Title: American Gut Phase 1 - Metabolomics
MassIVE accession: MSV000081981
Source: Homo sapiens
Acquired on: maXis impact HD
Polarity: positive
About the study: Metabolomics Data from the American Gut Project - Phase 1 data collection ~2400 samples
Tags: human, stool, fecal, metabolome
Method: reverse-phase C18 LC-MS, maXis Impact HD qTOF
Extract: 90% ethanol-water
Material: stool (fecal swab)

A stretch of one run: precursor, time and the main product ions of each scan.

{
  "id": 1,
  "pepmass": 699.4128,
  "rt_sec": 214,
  "mz": [89.059, 131.070, 133.085, 175.099, 177.113, 221.137, 272.154, 321.181, 327.205, 459.285, 622.034, 677.402, 688.389, 688.895, 689.399, 696.326, 696.914, 697.399],
  "I": [588, 202, 999, 191, 348, 418, 216, 331, 198, 216, 184, 244, 414, 341, 258, 470, 400, 459]
}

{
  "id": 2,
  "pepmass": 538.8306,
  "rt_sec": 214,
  "mz": [80.054, 87.043, 89.059, 117.090, 124.081, 133.085, 134.090, 146.094, 155.099, 177.076, 177.113, 199.125, 219.121, 221.138, 239.150, 243.152, 283.173, 535.785],
  "I": [86, 123, 563, 105, 136, 999, 87, 60, 63, 59, 378, 205, 87, 309, 71, 129, 63, 67]
}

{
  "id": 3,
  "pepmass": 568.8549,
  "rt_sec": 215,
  "mz": [89.058, 117.090, 133.085, 144.078, 155.099, 166.089, 177.112, 188.103, 199.126, 210.118, 221.138, 232.130, 254.140, 265.162, 276.155, 561.351, 567.299, 568.859],
  "I": [999, 155, 967, 144, 107, 227, 588, 152, 116, 223, 363, 209, 123, 94, 143, 82, 651, 105]
}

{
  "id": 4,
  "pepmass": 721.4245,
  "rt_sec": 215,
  "mz": [87.042, 89.061, 133.086, 177.112, 180.101, 250.143, 277.096, 283.175, 327.202, 371.225, 394.228, 419.229, 569.312, 710.408, 718.399, 718.909, 719.424, 721.417],
  "I": [223, 786, 815, 442, 152, 131, 121, 187, 284, 124, 129, 189, 155, 279, 234, 776, 155, 999]
}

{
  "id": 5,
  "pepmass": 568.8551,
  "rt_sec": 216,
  "mz": [89.060, 107.075, 133.087, 144.077, 166.090, 177.111, 199.122, 210.116, 221.135, 232.129, 243.151, 254.141, 265.166, 276.150, 552.609, 560.836, 567.296, 568.851],
  "I": [627, 75, 999, 75, 173, 411, 236, 223, 132, 145, 90, 99, 123, 112, 78, 92, 544, 140]
}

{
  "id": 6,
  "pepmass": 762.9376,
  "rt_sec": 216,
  "mz": [89.058, 95.048, 131.070, 133.085, 146.093, 175.094, 261.133, 327.204, 481.271, 613.346, 751.946, 752.960, 754.422, 754.929, 755.435, 760.462, 760.951, 762.938],
  "I": [411, 154, 277, 551, 130, 135, 196, 184, 169, 162, 174, 181, 629, 436, 181, 230, 184, 999]
}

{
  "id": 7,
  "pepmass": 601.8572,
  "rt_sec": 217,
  "mz": [89.061, 117.091, 133.086, 177.111, 210.118, 221.136, 232.127, 254.138, 276.155, 298.168, 590.863, 591.370, 593.346, 593.844, 599.240, 599.381, 599.875, 601.854],
  "I": [159, 126, 653, 404, 327, 204, 196, 202, 134, 121, 254, 350, 362, 452, 121, 224, 153, 999]
}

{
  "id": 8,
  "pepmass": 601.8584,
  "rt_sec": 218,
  "mz": [87.038, 89.059, 133.083, 146.092, 166.087, 177.110, 178.114, 188.101, 210.119, 221.140, 243.155, 549.825, 590.873, 591.381, 593.344, 593.849, 594.350, 601.854],
  "I": [126, 610, 535, 137, 130, 400, 87, 101, 185, 290, 98, 87, 206, 137, 384, 492, 176, 999]
}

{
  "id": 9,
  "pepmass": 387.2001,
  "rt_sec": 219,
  "mz": [80.058, 102.063, 124.081, 133.087, 177.110, 178.075, 185.121, 223.151, 224.114, 278.101, 283.170, 319.035, 335.164, 351.171, 352.029, 371.125, 385.193, 387.199],
  "I": [100, 86, 70, 88, 72, 70, 79, 79, 70, 77, 84, 93, 75, 130, 95, 72, 82, 999]
}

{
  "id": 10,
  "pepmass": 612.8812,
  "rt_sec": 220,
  "mz": [89.059, 133.085, 144.078, 155.099, 177.112, 180.101, 211.129, 221.139, 276.160, 285.156, 343.167, 344.173, 468.250, 469.252, 593.334, 594.341, 611.339, 612.880],
  "I": [575, 546, 144, 102, 291, 84, 105, 164, 113, 115, 207, 426, 617, 291, 578, 184, 999, 84]
}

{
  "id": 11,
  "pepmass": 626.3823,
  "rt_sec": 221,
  "mz": [87.045, 89.060, 124.081, 133.085, 155.101, 175.097, 177.112, 199.126, 221.138, 243.152, 265.165, 615.360, 622.033, 623.033, 623.339, 623.874, 624.037, 624.365],
  "I": [140, 709, 118, 874, 267, 85, 467, 251, 238, 103, 111, 86, 115, 999, 112, 177, 427, 164]
}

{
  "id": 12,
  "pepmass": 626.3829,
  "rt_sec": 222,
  "mz": [89.059, 133.085, 175.097, 177.112, 199.128, 221.136, 243.152, 541.004, 622.028, 623.032, 623.364, 623.867, 624.032],
  "I": [153, 315, 53, 265, 108, 108, 70, 43, 81, 999, 45, 43, 246]
}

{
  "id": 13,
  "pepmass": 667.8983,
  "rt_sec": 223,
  "mz": [87.043, 89.058, 133.085, 144.077, 177.112, 243.152, 276.166, 317.718, 571.343, 648.881, 656.906, 657.400, 659.375, 659.883, 665.423, 665.922, 666.295, 667.902],
  "I": [110, 358, 385, 142, 406, 89, 99, 191, 91, 104, 254, 138, 142, 387, 375, 218, 150, 999]
}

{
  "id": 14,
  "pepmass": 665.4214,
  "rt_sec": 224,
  "mz": [89.058, 124.082, 133.085, 144.078, 177.111, 243.151, 259.082, 320.175, 480.239, 482.216, 656.904, 659.376, 659.880, 660.397, 662.355, 663.335, 663.377, 665.417],
  "I": [986, 270, 999, 454, 663, 253, 222, 236, 214, 257, 297, 611, 397, 262, 301, 236, 240, 833]
}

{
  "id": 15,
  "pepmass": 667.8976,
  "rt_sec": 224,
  "mz": [87.045, 89.060, 133.085, 144.077, 164.113, 175.096, 177.113, 178.114, 199.124, 221.139, 254.143, 265.165, 266.174, 574.357, 657.416, 664.396, 665.428, 667.895],
  "I": [128, 656, 999, 126, 144, 132, 537, 112, 110, 337, 130, 285, 128, 115, 150, 164, 150, 660]
}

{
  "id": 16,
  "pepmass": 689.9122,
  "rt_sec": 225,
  "mz": [89.058, 133.086, 134.087, 177.112, 271.148, 298.171, 393.208, 496.279, 670.401, 678.910, 679.428, 681.387, 681.911, 682.416, 687.241, 687.430, 687.939, 689.911],
  "I": [413, 372, 106, 322, 89, 186, 110, 108, 102, 225, 110, 236, 119, 91, 104, 162, 318, 999]
}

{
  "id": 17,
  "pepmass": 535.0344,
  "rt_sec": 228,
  "mz": [144.080, 183.951, 188.073, 201.960, 277.980, 278.987, 293.959, 300.993, 301.982, 302.988, 303.991, 311.969, 319.994, 347.972, 348.976, 349.977, 533.040, 535.036],
  "I": [46, 166, 200, 139, 52, 50, 86, 66, 58, 663, 158, 109, 116, 128, 447, 72, 68, 999]
}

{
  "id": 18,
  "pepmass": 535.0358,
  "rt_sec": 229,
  "mz": [144.088, 183.950, 188.074, 201.963, 260.979, 293.959, 294.945, 300.989, 301.983, 302.989, 303.990, 311.968, 319.991, 347.967, 348.975, 349.976, 533.040, 535.035],
  "I": [59, 166, 198, 163, 71, 61, 56, 53, 53, 530, 96, 48, 94, 76, 399, 67, 56, 999]
}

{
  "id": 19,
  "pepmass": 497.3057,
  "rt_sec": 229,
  "mz": [89.058, 90.062, 124.080, 133.085, 134.086, 155.098, 166.087, 168.105, 177.112, 188.104, 199.126, 215.127, 221.141, 232.129, 235.791, 285.182, 479.280, 480.263],
  "I": [529, 143, 187, 999, 197, 201, 149, 164, 786, 270, 162, 466, 315, 234, 153, 147, 236, 162]
}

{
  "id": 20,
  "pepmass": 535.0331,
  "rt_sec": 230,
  "mz": [148.083, 188.070, 189.080, 201.963, 233.001, 261.130, 300.997, 301.979, 302.988, 303.991, 304.989, 311.963, 319.998, 348.976, 511.286, 511.612, 533.251, 535.038],
  "I": [57, 234, 69, 171, 63, 64, 85, 122, 579, 125, 87, 60, 85, 172, 60, 69, 58, 999]
}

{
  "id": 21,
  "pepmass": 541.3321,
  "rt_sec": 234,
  "mz": [80.055, 89.059, 124.078, 133.085, 144.075, 155.100, 166.088, 177.113, 184.095, 215.126, 221.140, 232.139, 254.142, 256.164, 259.162, 309.184, 523.316, 539.300],
  "I": [337, 855, 156, 965, 221, 255, 195, 478, 201, 999, 441, 133, 232, 173, 167, 125, 453, 161]
}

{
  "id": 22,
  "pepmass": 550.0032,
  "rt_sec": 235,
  "mz": [87.045, 89.060, 102.067, 112.069, 124.082, 133.085, 134.091, 146.093, 155.102, 175.096, 177.111, 190.118, 199.126, 206.781, 221.141, 505.208, 516.292, 522.485],
  "I": [98, 859, 191, 90, 85, 999, 95, 183, 245, 119, 957, 86, 98, 72, 77, 80, 80, 98]
}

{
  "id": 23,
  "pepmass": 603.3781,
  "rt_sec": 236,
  "mz": [89.060, 133.085, 177.112, 215.127, 216.131, 259.153, 303.178, 304.180, 347.211, 373.212, 501.192, 540.762, 567.338, 579.319, 585.348, 603.385],
  "I": [154, 120, 55, 999, 139, 176, 66, 51, 83, 42, 57, 45, 185, 46, 192, 131]
}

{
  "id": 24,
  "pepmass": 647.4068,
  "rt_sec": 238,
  "mz": [89.060, 133.087, 177.112, 197.119, 215.128, 216.127, 241.149, 259.156, 260.157, 303.180, 347.205, 348.202, 463.245, 611.357, 612.355, 629.372, 630.374, 647.402],
  "I": [198, 74, 85, 65, 999, 146, 88, 256, 50, 144, 122, 46, 56, 126, 66, 165, 49, 264]
}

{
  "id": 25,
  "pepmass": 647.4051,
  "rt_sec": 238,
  "mz": [89.060, 133.084, 177.105, 189.045, 197.116, 215.129, 216.134, 259.154, 303.181, 347.202, 380.078, 391.237, 577.026, 611.359, 629.366, 630.374, 645.890, 647.401],
  "I": [200, 195, 74, 61, 130, 999, 200, 321, 206, 70, 60, 105, 93, 166, 131, 66, 80, 408]
}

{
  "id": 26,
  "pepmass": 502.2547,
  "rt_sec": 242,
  "mz": [89.060, 126.088, 133.087, 160.031, 177.115, 182.088, 196.969, 213.142, 237.140, 345.145, 346.149, 363.148, 376.167, 376.199, 400.135, 458.324, 499.278, 502.260],
  "I": [345, 118, 296, 74, 219, 79, 99, 118, 91, 999, 319, 205, 81, 149, 89, 83, 74, 110]
}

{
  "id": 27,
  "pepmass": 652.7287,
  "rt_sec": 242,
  "mz": [87.047, 89.057, 113.063, 133.086, 134.088, 155.101, 166.088, 177.112, 204.775, 211.076, 221.138, 227.138, 250.101, 274.023, 331.167, 483.292, 645.372, 650.351],
  "I": [166, 149, 106, 999, 117, 183, 160, 507, 117, 115, 223, 152, 112, 135, 189, 106, 106, 226]
}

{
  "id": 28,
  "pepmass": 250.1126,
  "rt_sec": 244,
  "mz": [81.069, 97.989, 124.161, 134.046, 136.071, 165.021, 182.048, 183.052, 184.043, 190.040, 229.007, 229.065, 250.115],
  "I": [67, 46, 72, 64, 52, 55, 999, 165, 72, 84, 75, 58, 788]
}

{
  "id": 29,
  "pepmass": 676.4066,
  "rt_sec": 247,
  "mz": [89.060, 133.087, 189.149, 195.024, 259.139, 300.842, 336.182, 355.100, 355.169, 361.143, 383.209, 427.248, 433.290, 551.324, 552.323, 674.383, 674.419, 676.406],
  "I": [70, 62, 58, 49, 74, 49, 71, 51, 50, 50, 59, 62, 51, 160, 92, 63, 64, 999]
}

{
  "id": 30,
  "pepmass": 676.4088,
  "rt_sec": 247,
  "mz": [89.060, 185.105, 254.946, 282.160, 289.173, 323.182, 350.149, 412.232, 426.235, 427.239, 489.280, 490.136, 508.279, 551.320, 615.279, 658.315, 674.383, 676.406],
  "I": [34, 39, 31, 36, 34, 36, 39, 31, 46, 37, 39, 40, 36, 153, 32, 32, 47, 999]
}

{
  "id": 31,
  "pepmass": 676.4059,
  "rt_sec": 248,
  "mz": [133.083, 151.044, 163.038, 206.117, 216.076, 264.155, 279.157, 309.141, 426.236, 428.233, 430.158, 521.130, 550.307, 551.319, 552.339, 657.203, 674.381, 676.409],
  "I": [69, 46, 50, 50, 64, 47, 44, 46, 66, 43, 43, 49, 45, 117, 57, 71, 95, 999]
}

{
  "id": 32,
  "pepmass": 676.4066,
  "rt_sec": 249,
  "mz": [87.044, 168.111, 217.132, 259.146, 303.176, 304.115, 324.178, 366.211, 383.152, 413.189, 430.492, 431.181, 551.323, 657.374, 674.062, 674.274, 674.378, 676.409],
  "I": [50, 48, 54, 109, 39, 38, 54, 53, 54, 43, 41, 72, 179, 38, 48, 38, 46, 999]
}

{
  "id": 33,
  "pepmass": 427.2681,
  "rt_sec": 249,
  "mz": [83.072, 89.061, 117.072, 121.078, 135.067, 176.151, 177.125, 197.128, 198.115, 225.123, 294.159, 312.690, 344.158, 424.290, 425.255, 425.296, 425.760, 427.268],
  "I": [161, 225, 128, 155, 108, 104, 131, 111, 104, 108, 121, 121, 111, 128, 172, 155, 135, 999]
}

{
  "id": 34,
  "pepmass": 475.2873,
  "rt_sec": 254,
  "mz": [136.120, 142.097, 154.088, 172.076, 263.173, 267.179, 315.194, 319.146, 338.924, 345.212, 361.195, 371.090, 415.138, 431.173, 439.279, 447.487, 473.339, 475.289],
  "I": [82, 101, 82, 148, 103, 85, 82, 90, 101, 90, 95, 80, 98, 127, 117, 85, 164, 999]
}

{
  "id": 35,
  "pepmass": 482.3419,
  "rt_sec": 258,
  "mz": [112.084, 119.088, 147.118, 166.135, 177.109, 183.047, 183.112, 191.177, 271.166, 295.155, 309.141, 359.117, 367.266, 427.241, 433.185, 434.191, 452.208, 482.337],
  "I": [202, 121, 142, 97, 196, 100, 109, 106, 112, 103, 103, 100, 100, 103, 567, 118, 154, 999]
}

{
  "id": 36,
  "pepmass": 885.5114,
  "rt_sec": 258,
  "mz": [81.032, 161.136, 187.092, 287.126, 299.189, 343.166, 355.267, 419.233, 510.259, 563.317, 636.382, 697.266, 760.425, 761.427, 821.371, 859.013, 883.511, 885.513],
  "I": [118, 106, 109, 118, 152, 159, 106, 109, 230, 137, 112, 109, 125, 143, 134, 112, 237, 999]
}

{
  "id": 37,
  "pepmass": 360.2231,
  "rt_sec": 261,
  "mz": [83.047, 107.855, 109.068, 237.162, 257.116, 267.177, 267.210, 285.187, 285.216, 292.995, 295.204, 301.033, 312.219, 313.215, 314.223, 335.205, 341.212, 342.231],
  "I": [260, 167, 260, 274, 167, 246, 218, 204, 177, 163, 376, 158, 172, 999, 251, 209, 232, 223]
}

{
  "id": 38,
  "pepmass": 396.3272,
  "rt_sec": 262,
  "mz": [83.081, 133.065, 149.138, 181.096, 189.128, 192.985, 197.101, 216.171, 265.029, 317.183, 341.121, 350.292, 359.409, 362.158, 377.279, 383.030, 394.231, 396.328],
  "I": [51, 87, 103, 71, 56, 58, 51, 85, 74, 58, 54, 58, 80, 58, 51, 51, 85, 999]
}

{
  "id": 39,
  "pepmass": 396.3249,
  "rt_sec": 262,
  "mz": [87.041, 139.036, 142.020, 165.128, 175.116, 177.133, 184.141, 191.000, 202.047, 212.074, 240.164, 301.095, 316.089, 358.987, 377.278, 379.240, 394.329, 396.326],
  "I": [73, 66, 57, 77, 61, 54, 57, 54, 79, 54, 75, 68, 66, 75, 86, 64, 59, 999]
}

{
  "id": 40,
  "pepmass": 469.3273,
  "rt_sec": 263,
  "mz": [121.094, 131.085, 135.074, 145.097, 149.141, 177.044, 181.101, 191.121, 206.118, 207.110, 237.162, 273.148, 306.271, 335.216, 409.097, 450.759, 467.198, 467.294],
  "I": [642, 809, 761, 761, 761, 690, 833, 975, 642, 761, 690, 714, 690, 738, 833, 738, 690, 999]
}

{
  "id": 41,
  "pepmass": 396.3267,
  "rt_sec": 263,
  "mz": [87.039, 120.080, 174.135, 177.024, 180.112, 189.125, 212.052, 221.067, 227.051, 255.061, 277.188, 320.182, 321.158, 377.281, 378.153, 379.224, 380.292, 396.325],
  "I": [64, 60, 68, 68, 72, 72, 56, 64, 60, 60, 62, 66, 102, 123, 58, 78, 60, 999]
}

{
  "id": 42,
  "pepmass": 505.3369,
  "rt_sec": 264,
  "mz": [117.070, 119.090, 133.085, 164.081, 166.085, 177.112, 185.024, 187.147, 199.128, 211.135, 313.150, 319.036, 416.281, 477.727, 485.383, 495.744, 502.309, 505.336],
  "I": [25, 32, 26, 26, 26, 25, 25, 41, 37, 28, 29, 36, 27, 28, 27, 28, 54, 999]
}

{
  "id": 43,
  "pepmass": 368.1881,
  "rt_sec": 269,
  "mz": [107.087, 117.071, 134.010, 136.051, 137.040, 139.111, 159.115, 177.021, 192.043, 228.067, 262.167, 266.158, 307.148, 308.165, 313.141, 349.240, 358.679, 366.198],
  "I": [637, 534, 551, 500, 534, 569, 517, 551, 706, 810, 999, 551, 655, 965, 500, 569, 569, 655]
}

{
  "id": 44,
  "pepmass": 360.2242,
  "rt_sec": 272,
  "mz": [121.064, 171.116, 173.129, 185.133, 211.148, 213.163, 237.164, 253.194, 255.175, 257.190, 271.207, 295.205, 296.212, 313.216, 314.218, 341.210, 342.214, 360.229],
  "I": [80, 67, 75, 53, 55, 99, 74, 55, 94, 58, 102, 344, 87, 874, 267, 999, 247, 104]
}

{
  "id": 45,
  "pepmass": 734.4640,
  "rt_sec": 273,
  "mz": [271.208, 295.208, 296.207, 313.216, 341.211, 342.217, 359.221, 360.227, 376.248, 381.204, 557.303],
  "I": [48, 96, 68, 208, 318, 51, 999, 280, 217, 507, 45]
}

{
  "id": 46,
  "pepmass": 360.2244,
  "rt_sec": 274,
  "mz": [119.086, 121.064, 133.099, 171.117, 213.164, 253.196, 255.177, 257.189, 267.174, 269.192, 271.205, 295.206, 296.210, 313.216, 314.219, 341.211, 342.213, 360.224],
  "I": [42, 46, 43, 82, 74, 64, 53, 117, 43, 49, 118, 360, 101, 814, 223, 999, 167, 132]
}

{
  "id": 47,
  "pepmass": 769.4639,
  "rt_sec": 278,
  "mz": [95.090, 122.068, 147.076, 159.082, 173.096, 175.113, 211.115, 223.147, 275.138, 310.206, 321.215, 339.242, 349.216, 367.226, 368.229, 385.234, 407.219, 767.454],
  "I": [82, 86, 92, 100, 96, 96, 110, 74, 119, 90, 94, 88, 360, 718, 262, 999, 244, 86]
}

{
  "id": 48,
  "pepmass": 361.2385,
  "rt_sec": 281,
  "mz": [119.087, 169.098, 173.133, 227.180, 229.158, 241.199, 253.199, 255.211, 269.187, 279.210, 297.220, 298.230, 299.227, 315.229, 325.209, 343.228, 345.243, 361.240],
  "I": [142, 119, 216, 99, 108, 108, 98, 271, 139, 165, 999, 277, 120, 705, 175, 959, 153, 585]
}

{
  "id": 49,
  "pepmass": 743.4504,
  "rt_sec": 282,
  "mz": [315.234, 343.227, 344.229, 361.238, 362.231, 363.250, 381.197, 383.219, 384.220, 385.231, 401.228, 402.234, 743.449],
  "I": [46, 73, 78, 43, 64, 52, 47, 999, 284, 90, 534, 120, 129]
}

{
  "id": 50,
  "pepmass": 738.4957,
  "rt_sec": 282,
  "mz": [133.090, 269.192, 297.218, 315.236, 316.240, 325.223, 343.227, 344.230, 359.209, 361.236, 362.246, 377.230, 378.263, 379.192, 379.271, 383.219, 401.232, 738.495],
  "I": [67, 57, 216, 126, 70, 54, 412, 139, 52, 999, 167, 273, 241, 45, 95, 390, 255, 46]
}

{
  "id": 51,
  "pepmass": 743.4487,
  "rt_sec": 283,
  "mz": [297.225, 307.170, 315.233, 361.240, 362.241, 367.232, 368.174, 383.218, 384.217, 385.164, 385.233, 386.240, 387.145, 401.230, 402.235, 441.239, 464.219, 743.444],
  "I": [87, 42, 71, 43, 58, 43, 41, 999, 147, 44, 199, 46, 44, 595, 76, 49, 77, 122]
}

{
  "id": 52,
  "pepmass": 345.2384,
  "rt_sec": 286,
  "mz": [95.083, 96.015, 107.086, 129.101, 132.010, 157.069, 163.144, 166.170, 181.036, 230.147, 240.232, 241.235, 265.079, 297.905, 327.207, 330.211, 343.293, 345.238],
  "I": [52, 46, 56, 48, 66, 50, 46, 50, 50, 90, 999, 186, 64, 72, 142, 66, 76, 344]
}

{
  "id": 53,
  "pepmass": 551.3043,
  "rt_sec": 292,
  "mz": [95.086, 163.103, 169.100, 189.162, 206.159, 217.161, 241.170, 286.950, 306.155, 318.224, 369.188, 424.250, 453.331, 471.346, 513.320, 548.331, 549.116, 551.310],
  "I": [65, 64, 57, 126, 60, 95, 57, 71, 60, 103, 67, 71, 77, 96, 69, 107, 71, 999]
}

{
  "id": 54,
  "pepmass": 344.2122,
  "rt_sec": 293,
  "mz": [77.002, 114.074, 123.078, 158.067, 185.072, 187.093, 199.093, 217.165, 219.084, 224.169, 233.255, 240.238, 264.137, 285.165, 285.204, 310.193, 327.232, 344.213],
  "I": [43, 51, 47, 51, 56, 46, 74, 59, 66, 49, 56, 86, 43, 73, 132, 61, 74, 999]
}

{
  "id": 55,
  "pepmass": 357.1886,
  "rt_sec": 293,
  "mz": [115.037, 125.095, 141.129, 227.188, 229.084, 239.163, 241.187, 249.174, 250.187, 251.012, 265.079, 279.208, 313.159, 333.310, 339.248, 355.199, 355.255, 357.186],
  "I": [66, 49, 78, 61, 51, 119, 45, 45, 55, 45, 59, 62, 55, 49, 64, 64, 47, 999]
}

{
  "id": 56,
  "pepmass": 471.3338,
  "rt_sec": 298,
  "mz": [171.138, 172.142, 453.306],
  "I": [999, 83, 214]
}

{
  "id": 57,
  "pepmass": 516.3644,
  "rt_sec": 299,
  "mz": [171.138, 172.143, 497.332, 498.333, 514.358],
  "I": [999, 86, 179, 43, 213]
}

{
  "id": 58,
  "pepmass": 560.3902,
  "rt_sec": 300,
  "mz": [89.060, 133.085, 171.138, 172.142, 541.359, 542.362, 558.385],
  "I": [47, 58, 999, 102, 147, 48, 385]
}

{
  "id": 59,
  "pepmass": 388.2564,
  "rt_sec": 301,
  "mz": [121.067, 135.080, 145.100, 164.118, 183.117, 199.145, 209.130, 223.146, 239.178, 253.197, 265.193, 323.236, 324.240, 333.227, 351.234, 352.240, 369.241, 370.249],
  "I": [49, 52, 92, 44, 67, 70, 79, 62, 68, 107, 45, 511, 160, 81, 340, 52, 999, 232]
}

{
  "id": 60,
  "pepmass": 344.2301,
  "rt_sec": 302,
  "mz": [121.065, 122.067, 135.080, 135.116, 136.119, 147.080, 161.097, 163.146, 173.096, 205.157, 217.159, 269.190, 270.192, 297.221, 307.203, 325.215, 326.219, 344.228],
  "I": [999, 74, 83, 211, 48, 87, 95, 128, 100, 58, 55, 515, 91, 258, 93, 306, 73, 133]
}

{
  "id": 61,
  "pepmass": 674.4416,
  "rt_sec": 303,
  "mz": [133.087, 171.138, 172.140, 177.110, 215.166, 303.217, 674.438],
  "I": [91, 999, 153, 56, 47, 68, 54]
}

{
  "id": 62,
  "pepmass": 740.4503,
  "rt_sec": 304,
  "mz": [119.088, 163.136, 171.140, 205.049, 267.173, 349.142, 404.108, 438.215, 528.723, 577.422, 596.315, 675.927, 712.619, 730.421, 736.489, 737.514, 738.398, 740.450],
  "I": [18, 16, 23, 16, 17, 16, 16, 16, 16, 17, 18, 18, 16, 16, 22, 43, 16, 999]
}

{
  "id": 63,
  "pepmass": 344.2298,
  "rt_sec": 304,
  "mz": [81.073, 95.084, 121.064, 122.068, 135.116, 136.119, 147.081, 161.096, 161.134, 163.151, 173.098, 191.141, 267.178, 269.190, 270.197, 297.219, 307.204, 325.219],
  "I": [46, 48, 999, 54, 206, 46, 115, 143, 58, 85, 72, 87, 57, 307, 59, 245, 94, 180]
}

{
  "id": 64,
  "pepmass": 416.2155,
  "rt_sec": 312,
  "mz": [119.084, 120.088, 135.080],
  "I": [999, 191, 172]
}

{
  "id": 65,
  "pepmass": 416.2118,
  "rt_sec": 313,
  "mz": [83.048, 119.086, 120.089, 129.059, 135.082, 136.090, 303.062, 399.323, 416.212],
  "I": [49, 999, 161, 46, 82, 49, 43, 53, 41]
}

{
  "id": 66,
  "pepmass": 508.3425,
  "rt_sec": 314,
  "mz": [121.063, 133.099, 138.090, 143.091, 161.128, 171.113, 187.162, 189.167, 201.129, 203.149, 209.135, 237.161, 253.190, 325.249, 326.252, 353.243, 506.354, 508.347],
  "I": [350, 65, 103, 58, 67, 68, 82, 71, 73, 64, 68, 65, 80, 166, 65, 80, 59, 999]
}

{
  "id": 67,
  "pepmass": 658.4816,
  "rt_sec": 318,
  "mz": [90.063, 109.102, 115.075, 117.090, 172.947, 175.134, 233.174, 234.180, 235.177, 291.224, 349.260, 388.163, 407.297, 470.224, 559.881, 629.363, 655.353, 658.485],
  "I": [48, 49, 49, 999, 56, 388, 176, 49, 59, 65, 97, 49, 82, 49, 49, 49, 90, 68]
}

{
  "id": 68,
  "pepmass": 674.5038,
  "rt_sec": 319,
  "mz": [101.095, 107.075, 117.092, 131.070, 145.031, 151.072, 175.134, 327.199, 335.161, 357.151, 358.143, 358.169, 359.147, 369.437, 657.478, 658.485, 672.448, 674.511],
  "I": [68, 108, 70, 194, 83, 70, 151, 68, 77, 194, 70, 86, 120, 68, 135, 92, 117, 999]
}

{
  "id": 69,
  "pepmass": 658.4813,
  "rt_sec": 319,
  "mz": [99.081, 115.073, 117.091, 118.096, 130.073, 157.123, 175.133, 207.009, 233.178, 251.187, 291.213, 292.231, 357.148, 425.310, 596.345, 605.345, 656.333, 658.482],
  "I": [119, 312, 999, 64, 76, 57, 711, 68, 242, 74, 134, 76, 89, 91, 62, 59, 104, 68]
}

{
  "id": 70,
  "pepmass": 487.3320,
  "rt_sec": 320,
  "mz": [119.082, 135.117, 159.116, 161.130, 175.145, 191.147, 203.142, 211.151, 233.188, 240.988, 267.126, 293.207, 413.259, 421.139, 426.138, 444.144, 445.282, 487.327],
  "I": [84, 159, 121, 123, 113, 186, 109, 118, 94, 82, 92, 154, 89, 113, 123, 104, 84, 999]
}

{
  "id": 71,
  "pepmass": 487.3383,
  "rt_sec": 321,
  "mz": [103.037, 119.086, 131.087, 145.095, 161.131, 171.121, 187.147, 190.161, 233.158, 277.210, 353.236, 372.295, 373.228, 387.151, 413.257, 419.179, 485.320, 487.341],
  "I": [108, 118, 123, 101, 93, 106, 212, 84, 128, 84, 155, 123, 91, 84, 253, 165, 116, 999]
}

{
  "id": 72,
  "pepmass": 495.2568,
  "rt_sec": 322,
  "mz": [81.070, 119.085, 133.100, 159.119, 175.147, 198.157, 287.206, 317.168, 325.273, 355.207, 357.148, 375.212, 377.195, 405.157, 435.235, 438.222, 449.195, 495.261],
  "I": [142, 154, 142, 128, 254, 115, 121, 112, 119, 108, 140, 176, 172, 117, 215, 137, 126, 999]
}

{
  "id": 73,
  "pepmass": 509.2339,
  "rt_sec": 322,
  "mz": [107.087, 109.104, 111.082, 133.100, 143.083, 175.152, 190.162, 195.084, 225.136, 329.173, 337.276, 346.207, 449.232, 463.151, 471.290, 491.310, 507.295, 507.345],
  "I": [526, 473, 508, 508, 508, 526, 666, 561, 543, 719, 999, 613, 648, 491, 473, 561, 771, 613]
}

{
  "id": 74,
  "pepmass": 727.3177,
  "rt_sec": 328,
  "mz": [125.057, 141.067, 143.084, 225.165, 283.204, 285.190, 347.217, 357.147, 389.175, 413.262, 485.246, 605.290, 607.270, 665.325, 667.300, 723.935, 725.333, 727.321],
  "I": [108, 102, 159, 317, 129, 111, 111, 99, 102, 126, 117, 194, 161, 135, 341, 99, 948, 999]
}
